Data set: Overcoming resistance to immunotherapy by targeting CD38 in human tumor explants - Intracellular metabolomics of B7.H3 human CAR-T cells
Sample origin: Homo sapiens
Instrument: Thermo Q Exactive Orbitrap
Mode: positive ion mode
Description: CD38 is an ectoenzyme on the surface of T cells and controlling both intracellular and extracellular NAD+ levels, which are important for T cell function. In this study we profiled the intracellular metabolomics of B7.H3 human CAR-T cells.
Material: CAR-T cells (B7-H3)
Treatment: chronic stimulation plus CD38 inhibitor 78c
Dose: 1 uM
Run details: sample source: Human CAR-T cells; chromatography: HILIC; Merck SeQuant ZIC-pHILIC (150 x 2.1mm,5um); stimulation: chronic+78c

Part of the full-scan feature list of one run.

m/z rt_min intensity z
214.180 2.97 2.6e5 -
265.071 2.97 2.3e5 -
309.108 2.97 2.3e5 -
231.098 2.99 1.2e6 1
244.095 2.99 6.1e5 -
273.108 2.99 5.0e5 -
252.108 2.99 4.9e5 -
125.035 2.99 4.8e5 -
227.055 2.99 3.2e5 -
327.119 2.99 2.7e5 -
166.111 2.99 2.5e5 -
90.055 3.01 2.1e6 -
227.066 3.01 1.7e6 1
267.145 3.01 6.0e5 -
243.109 3.01 4.5e5 -
134.076 3.01 4.3e5 -
170.081 3.01 3.7e5 -
341.098 3.01 2.4e5 -
107.060 3.03 1.0e6 -
135.055 3.03 2.6e5 -
335.108 3.03 2.6e5 -
116.071 3.05 2.0e6 -
289.103 3.05 9.7e5 -
244.118 3.05 9.0e5 -
242.066 3.05 8.4e5 -
88.039 3.05 3.2e5 -
241.705 3.05 3.0e5 -
228.269 3.07 1.8e6 -
169.061 3.07 1.2e6 -
180.077 3.07 9.1e5 -
139.050 3.07 8.6e5 -
242.223 3.07 7.2e5 -
169.134 3.07 6.2e5 -
268.093 3.07 5.8e5 -
215.066 3.07 4.9e5 -
262.119 3.07 4.0e5 -
166.075 3.07 3.0e5 -
159.077 3.07 2.8e5 -
242.102 3.08 4.3e5 -
235.081 3.08 3.9e5 -
151.098 3.10 2.0e6 -
193.109 3.10 1.5e6 -
102.066 3.10 1.3e6 -
85.076 3.10 1.2e6 -
175.098 3.10 1.2e6 -
181.109 3.10 9.9e5 -
123.067 3.10 9.7e5 -
232.119 3.10 9.5e5 -
155.093 3.10 9.3e5 -
169.108 3.10 9.1e5 -
168.113 3.10 9.0e5 -
220.119 3.10 8.9e5 -
205.109 3.10 8.7e5 -
138.103 3.10 8.6e5 -
144.113 3.10 8.4e5 -
202.109 3.10 8.0e5 -
235.119 3.10 7.8e5 -
217.120 3.10 7.6e5 -
165.077 3.10 7.3e5 -
218.103 3.10 6.9e5 -
216.124 3.10 6.7e5 -
229.119 3.10 6.5e5 -
141.075 3.10 5.9e5 -
187.098 3.10 5.8e5 -
161.082 3.10 5.0e5 -
271.129 3.10 4.1e5 -
89.071 3.10 4.0e5 -
214.109 3.10 3.5e5 -
248.150 3.10 3.0e5 -
286.140 3.10 3.0e5 -
307.140 3.10 2.6e5 -
283.129 3.10 2.5e5 -
313.151 3.10 2.4e5 -
404.157 3.10 2.3e5 -
211.072 3.12 2.0e6 -
114.055 3.12 5.2e5 -
270.109 3.12 3.3e5 -
228.098 3.14 1.1e6 -
222.088 3.14 6.1e5 -
112.039 3.14 5.4e5 -
130.050 3.14 4.7e5 -
290.069 3.14 4.4e5 -
235.069 3.14 4.3e5 -
146.081 3.14 3.7e5 -
294.076 3.14 3.6e5 -
286.091 3.14 3.2e5 -
264.108 3.16 1.7e6 -
253.082 3.16 7.4e5 -
192.077 3.16 6.1e5 -
97.040 3.16 2.7e5 -
261.109 3.16 2.6e5 -
166.156 3.18 2.9e5 -
137.082 3.20 2.0e6 -
174.076 3.20 1.9e6 1
218.083 3.20 1.6e6 -
160.061 3.20 1.5e6 -
234.097 3.20 1.3e6 -
180.087 3.20 1.2e6 -
296.060 3.20 1.1e6 -
132.066 3.20 8.7e5 -
248.113 3.20 8.2e5 -
144.102 3.20 6.3e5 -
233.092 3.20 4.1e5 -
140.118 3.20 3.6e5 -
295.064 3.20 2.9e5 -
146.981 3.22 1.0e6 -
171.149 3.22 9.0e5 -
355.064 3.22 8.7e5 -
230.103 3.22 8.1e5 -
150.055 3.22 8.1e5 -
218.066 3.22 6.5e5 -
217.087 3.22 3.9e5 -
168.066 3.24 2.3e6 -
144.982 3.24 2.2e6 -
245.113 3.24 1.9e6 1
156.029 3.24 7.0e5 -
269.046 3.24 3.0e5 -
193.084 3.24 3.0e5 -
246.097 3.26 1.4e6 -
313.103 3.26 1.1e6 1
339.130 3.26 9.8e5 -
198.076 3.26 5.9e5 -
119.061 3.26 3.1e5 -
261.061 3.26 2.4e5 -
248.077 3.28 6.6e5 -
172.061 3.30 2.0e6 1
193.109 3.30 2.0e6 -
126.103 3.30 2.0e6 -
115.087 3.30 2.0e6 -
170.093 3.30 1.9e6 -
85.076 3.30 1.9e6 -
179.093 3.30 1.9e6 -
155.093 3.30 1.9e6 -
128.082 3.30 1.7e6 -
169.108 3.30 1.6e6 -
145.097 3.30 1.6e6 -
156.077 3.30 1.6e6 -
163.098 3.30 1.6e6 -
168.113 3.30 1.6e6 -
196.108 3.30 1.5e6 -
117.066 3.30 1.5e6 -
139.098 3.30 1.5e6 -
144.113 3.30 1.5e6 -
102.066 3.30 1.4e6 -
141.077 3.30 1.4e6 -
138.103 3.30 1.3e6 -
212.103 3.30 1.3e6 -
103.087 3.30 1.2e6 -
181.109 3.30 1.2e6 -
131.082 3.30 1.2e6 -
150.103 3.30 1.2e6 -
208.120 3.30 1.2e6 -
165.114 3.30 1.1e6 -
164.093 3.30 1.1e6 -
177.114 3.30 1.1e6 -
197.104 3.30 1.1e6 -
206.104 3.30 1.0e6 -
111.092 3.30 1.0e6 -
142.098 3.30 1.0e6 -
195.124 3.30 9.9e5 -
148.087 3.30 9.7e5 -
99.055 3.30 9.7e5 -
220.119 3.30 9.6e5 -
194.104 3.30 9.2e5 -
129.102 3.30 9.0e5 -
178.109 3.30 8.9e5 -
86.060 3.30 8.9e5 -
165.077 3.30 8.8e5 -
114.066 3.30 8.5e5 -
123.067 3.30 8.2e5 -
257.113 3.30 8.2e5 -
153.077 3.30 8.2e5 -
202.109 3.30 8.2e5 -
195.088 3.30 8.1e5 -
234.135 3.30 7.9e5 -
232.119 3.30 7.8e5 -
223.119 3.30 7.7e5 -
142.061 3.30 7.4e5 -
129.066 3.30 7.3e5 -
246.135 3.30 7.2e5 -
209.104 3.30 7.0e5 -
224.103 3.30 7.0e5 -
153.114 3.30 6.9e5 -
144.077 3.30 6.9e5 -
176.093 3.30 6.7e5 -
125.107 3.30 6.4e5 -
180.113 3.30 6.2e5 -
204.124 3.30 6.1e5 -
87.055 3.30 5.9e5 -
185.103 3.30 5.4e5 -
221.103 3.30 4.9e5 -
141.102 3.30 4.8e5 -
84.056 3.30 4.4e5 -
214.119 3.30 4.4e5 -
160.087 3.30 3.8e5 -
198.088 3.30 3.6e5 -
210.124 3.30 3.6e5 -
233.103 3.30 3.5e5 -
259.092 3.30 3.1e5 -
115.123 3.30 2.9e5 -
174.103 3.30 2.9e5 -
257.150 3.30 2.8e5 -
244.155 3.30 2.8e5 -
90.091 3.30 2.4e5 -
96.044 3.30 2.3e5 -
208.128 3.30 2.3e5 -
230.066 3.32 4.3e5 -
173.056 3.32 3.8e5 -
264.098 3.32 2.4e5 -
321.119 3.36 2.4e5 -
212.056 3.38 5.6e5 -
256.129 3.38 4.7e5 -
207.124 3.40 2.3e6 -
151.098 3.40 1.8e6 -
187.108 3.40 1.3e6 -
166.092 3.40 1.1e6 -
169.108 3.40 8.3e5 -
153.077 3.40 8.2e5 -
185.056 3.40 7.7e5 -
128.082 3.40 7.6e5 -
165.077 3.40 7.3e5 -
139.098 3.40 7.0e5 -
210.088 3.40 6.8e5 -
115.087 3.40 6.6e5 -
124.051 3.40 4.8e5 -
177.077 3.40 4.7e5 -
167.095 3.42 1.9e6 -
166.091 3.42 1.4e6 -
255.098 3.42 5.5e5 -
226.071 3.42 2.9e5 -
166.043 3.42 2.6e5 -
788.613 3.42 2.3e5 -
205.082 3.44 1.7e6 -
430.099 3.44 7.4e5 -
230.115 3.44 5.5e5 -
474.189 3.44 5.2e5 -
217.071 3.44 5.1e5 -
260.077 3.44 4.5e5 -
303.071 3.44 3.7e5 -
336.119 3.44 3.6e5 -
312.119 3.44 2.8e5 -
291.088 3.44 2.7e5 -
420.124 3.44 2.4e5 -
272.060 3.45 1.9e6 -
239.066 3.45 1.6e6 1
325.129 3.45 6.4e5 -
254.064 3.45 6.3e5 -
255.034 3.45 4.9e5 -
271.064 3.45 4.8e5 -
309.099 3.45 4.1e5 -
363.130 3.45 3.7e5 -
128.034 3.45 2.9e5 -
438.162 3.45 2.3e5 -
256.093 3.47 6.0e5 -
277.016 3.47 5.7e5 -
245.077 3.47 5.6e5 -
429.103 3.47 4.1e5 -
256.082 3.47 2.8e5 -
330.082 3.47 2.4e5 -
194.093 3.49 1.3e6 -
343.131 3.49 9.1e5 1
242.114 3.49 6.3e5 -
310.103 3.49 5.3e5 -
207.074 3.51 1.5e6 -
274.092 3.51 8.7e5 -
273.072 3.51 6.2e5 -
342.140 3.51 4.7e5 -
275.087 3.51 2.8e5 -
88.076 3.53 1.9e6 -
314.135 3.53 5.3e5 -
333.119 3.53 2.4e5 -
244.079 3.55 3.8e5 -
202.090 3.55 2.5e5 -
144.066 3.57 1.7e6 -
289.103 3.57 7.4e5 -
261.048 3.57 7.0e5 -
127.082 3.57 3.8e5 -
113.066 3.57 3.0e5 -
120.068 3.57 2.6e5 -
200.165 3.57 2.3e5 -
295.054 3.57 2.3e5 -
127.050 3.59 1.2e6 -
285.108 3.59 4.4e5 -
142.050 3.61 1.1e6 -
224.053 3.61 4.8e5 -
193.109 3.63 2.1e6 -
97.076 3.63 2.1e6 -
163.098 3.63 2.1e6 -
126.066 3.63 2.1e6 -
179.093 3.63 2.0e6 -
155.093 3.63 2.0e6 -
156.077 3.63 1.7e6 -
138.066 3.63 1.6e6 -
167.093 3.63 1.6e6 -
181.109 3.63 1.6e6 -
149.082 3.63 1.6e6 -
139.098 3.63 1.5e6 -
125.082 3.63 1.5e6 -
115.087 3.63 1.5e6 -
168.113 3.63 1.4e6 -
169.109 3.63 1.4e6 -
128.082 3.63 1.3e6 -
117.066 3.63 1.3e6 -
150.103 3.63 1.3e6 -
150.066 3.63 1.3e6 -
197.104 3.63 1.2e6 -
175.098 3.63 1.2e6 -
208.119 3.63 1.2e6 -
165.077 3.63 1.2e6 -
138.103 3.63 1.2e6 -
145.097 3.63 1.1e6 -
153.077 3.63 1.1e6 -
191.093 3.63 1.1e6 -
205.109 3.63 1.1e6 -
209.103 3.63 1.1e6 -
123.067 3.63 1.1e6 -
177.114 3.63 1.1e6 -
141.077 3.63 1.1e6 -
114.066 3.63 1.1e6 -
220.120 3.63 1.1e6 -
194.104 3.63 1.0e6 -
142.098 3.63 9.7e5 -
164.093 3.63 9.7e5 -
195.124 3.63 9.7e5 -
102.066 3.63 9.7e5 -
229.119 3.63 9.5e5 -
131.082 3.63 9.1e5 -
168.077 3.63 8.9e5 -
206.104 3.63 8.7e5 -
232.119 3.63 8.6e5 -
142.061 3.63 8.5e5 -
144.113 3.63 8.5e5 -
178.109 3.63 8.4e5 -
195.088 3.63 8.2e5 -
183.088 3.63 8.1e5 -
176.093 3.63 7.7e5 -
183.124 3.63 7.5e5 -
234.135 3.63 7.0e5 -
180.113 3.63 6.9e5 -
129.066 3.63 6.9e5 -
153.114 3.63 6.7e5 -
204.124 3.63 6.6e5 -
223.119 3.63 6.4e5 -
129.102 3.63 6.0e5 -
87.055 3.63 6.0e5 -
161.082 3.63 5.9e5 -
189.114 3.63 5.7e5 -
139.050 3.63 5.6e5 -
221.104 3.63 5.5e5 -
113.075 3.63 5.4e5 -
216.124 3.63 5.1e5 -
103.050 3.63 4.9e5 -
114.068 3.63 4.8e5 -
286.140 3.63 4.5e5 -
225.135 3.63 4.4e5 -
219.098 3.63 4.2e5 -
219.124 3.63 4.1e5 -
141.102 3.63 4.0e5 -
152.118 3.63 3.8e5 -
127.092 3.63 3.7e5 -
186.089 3.63 3.5e5 -
237.135 3.63 3.5e5 -
198.088 3.63 3.5e5 -
206.066 3.63 3.2e5 -
123.092 3.63 3.1e5 -
115.123 3.63 2.6e5 -
100.039 3.63 2.6e5 -
220.082 3.63 2.5e5 -
173.083 3.63 2.5e5 -
298.140 3.63 2.3e5 -
135.055 3.63 2.3e5 -
169.050 3.65 1.2e6 -
128.071 3.65 1.0e6 -
227.055 3.65 5.5e5 -
127.083 3.65 2.9e5 -
109.040 3.65 2.5e5 -
232.154 3.67 2.2e6 1
182.045 3.67 1.5e6 -
138.019 3.67 6.5e5 -
121.040 3.67 5.2e5 -
359.109 3.67 5.1e5 -
166.050 3.67 4.2e5 -
233.077 3.67 3.4e5 -
165.066 3.69 1.7e6 1
116.046 3.69 9.0e5 -
73.040 3.69 4.9e5 -
128.084 3.69 3.9e5 -
155.054 3.69 3.1e5 -
156.102 3.69 2.5e5 -
177.099 3.69 2.3e5 -
235.069 3.71 2.3e6 1
153.066 3.71 2.1e6 1
177.066 3.71 1.2e6 -
215.054 3.71 3.2e5 -
240.087 3.73 3.3e5 -
111.055 3.75 1.9e6 -
126.055 3.75 1.8e6 -
118.123 3.75 1.4e6 -
152.071 3.75 6.4e5 -
140.107 3.75 6.2e5 -
